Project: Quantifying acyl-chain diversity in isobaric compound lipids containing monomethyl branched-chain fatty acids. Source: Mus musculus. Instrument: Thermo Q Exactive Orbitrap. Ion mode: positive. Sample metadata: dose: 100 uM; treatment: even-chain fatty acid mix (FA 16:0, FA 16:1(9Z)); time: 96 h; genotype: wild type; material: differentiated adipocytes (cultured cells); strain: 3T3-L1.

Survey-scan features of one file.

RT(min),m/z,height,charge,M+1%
15.46,824.7673,8.7e5,1,53
15.46,851.7875,8.3e5,1,46
15.46,818.7218,7.3e5,1,55
15.46,846.7528,7.2e5,1,56
15.46,834.7525,5.3e5,1,59
15.46,794.7212,4.7e5,-,-
15.46,792.7055,4.3e5,-,-
15.46,806.7216,4.0e5,1,55
15.46,864.7978,3.9e5,1,54
15.46,837.7727,3.8e5,1,61
15.48,805.5485,9.7e5,-,-
15.52,422.3255,1.0e6,-,-
15.52,415.2715,9.6e5,1,13
15.54,393.2889,2.2e6,-,-
15.55,438.3473,1.4e6,-,-
15.56,822.7523,7.9e5,1,53
15.56,820.7374,7.3e5,1,58
15.56,850.7834,6.5e5,1,53
15.56,848.7681,6.2e5,1,53
15.56,824.7677,4.1e5,1,58
15.61,429.2393,3.4e6,-,-
15.64,822.7526,2.4e6,1,47
15.64,820.7371,2.1e6,1,53
15.64,850.7835,1.8e6,1,56
15.64,848.7680,1.7e6,1,66
15.64,824.7670,1.2e6,1,48
15.64,836.7680,1.0e6,1,49
15.64,876.7995,8.9e5,1,57
15.64,818.7220,8.6e5,1,61
15.64,846.7529,7.8e5,1,56
15.64,834.7525,7.2e5,1,46
15.64,808.7365,6.5e5,1,53
15.64,806.7218,6.1e5,1,50
15.64,794.7209,5.8e5,1,67
15.64,792.7056,4.9e5,1,59
15.64,862.7841,4.9e5,1,55
15.64,874.7843,4.8e5,1,52
15.64,878.8129,4.8e5,1,47
15.64,584.5389,4.2e5,1,53
15.64,864.7988,4.2e5,1,62
15.67,391.2568,4.0e5,1,19
15.71,391.2627,4.2e5,-,-
15.72,822.7526,1.4e6,1,50
15.72,850.7836,1.3e6,-,-
15.72,820.7368,1.2e6,1,57
15.72,848.7682,1.1e6,1,62
15.72,824.7668,7.9e5,-,-
15.72,836.7682,6.8e5,-,-
15.72,876.7999,6.1e5,-,-
15.72,818.7219,6.0e5,1,61
15.72,846.7524,5.3e5,-,-
15.72,808.7369,4.7e5,-,-
15.72,878.8132,4.3e5,-,-
15.73,430.2426,8.9e5,-,-
15.74,371.3148,3.8e5,1,29
15.79,822.7528,2.1e6,1,58
15.79,820.7370,1.9e6,1,54
15.79,850.7835,1.8e6,1,54
15.79,848.7684,1.5e6,1,57
15.79,824.7671,1.1e6,1,45
15.79,280.1617,1.1e6,-,-
15.79,876.8002,9.0e5,1,56
15.79,836.7685,8.5e5,1,55
15.79,818.7220,8.4e5,1,58
15.79,846.7531,7.4e5,1,69
15.79,834.7528,6.4e5,1,72
15.79,808.7367,5.6e5,1,55
15.79,806.7225,5.4e5,1,54
15.79,794.7213,5.3e5,1,57
15.79,862.7835,5.1e5,1,53
15.79,878.8132,4.7e5,1,51
15.79,792.7057,4.5e5,1,63
15.79,874.7839,4.4e5,1,47
15.90,822.7528,2.5e6,1,50
15.90,850.7836,2.2e6,1,58
15.90,820.7374,2.1e6,1,52
15.90,848.7686,1.9e6,1,59
15.90,824.7676,1.3e6,1,52
15.90,836.7684,1.1e6,-,-
15.90,846.7531,8.3e5,-,-
15.90,808.7377,6.5e5,1,57
15.90,794.7215,6.1e5,-,-
15.90,806.7218,5.5e5,1,57
15.90,819.7247,5.3e5,-,-
15.90,864.7990,5.2e5,-,-
15.90,792.7056,4.8e5,-,-
15.90,810.7525,4.3e5,1,50
15.90,838.7806,4.1e5,1,42
15.90,835.7566,4.1e5,-,-
15.93,836.7683,8.5e5,1,54
15.93,876.7996,8.2e5,1,57
15.93,846.7529,6.7e5,1,60
15.93,878.8139,4.9e5,1,57
15.93,794.7213,4.7e5,1,61
15.93,806.7219,4.7e5,1,55
15.93,874.7843,4.1e5,1,59
15.93,864.7988,4.1e5,1,57
15.93,792.7058,4.0e5,1,65
15.94,822.7526,2.0e6,1,58
15.94,850.7835,1.8e6,1,51
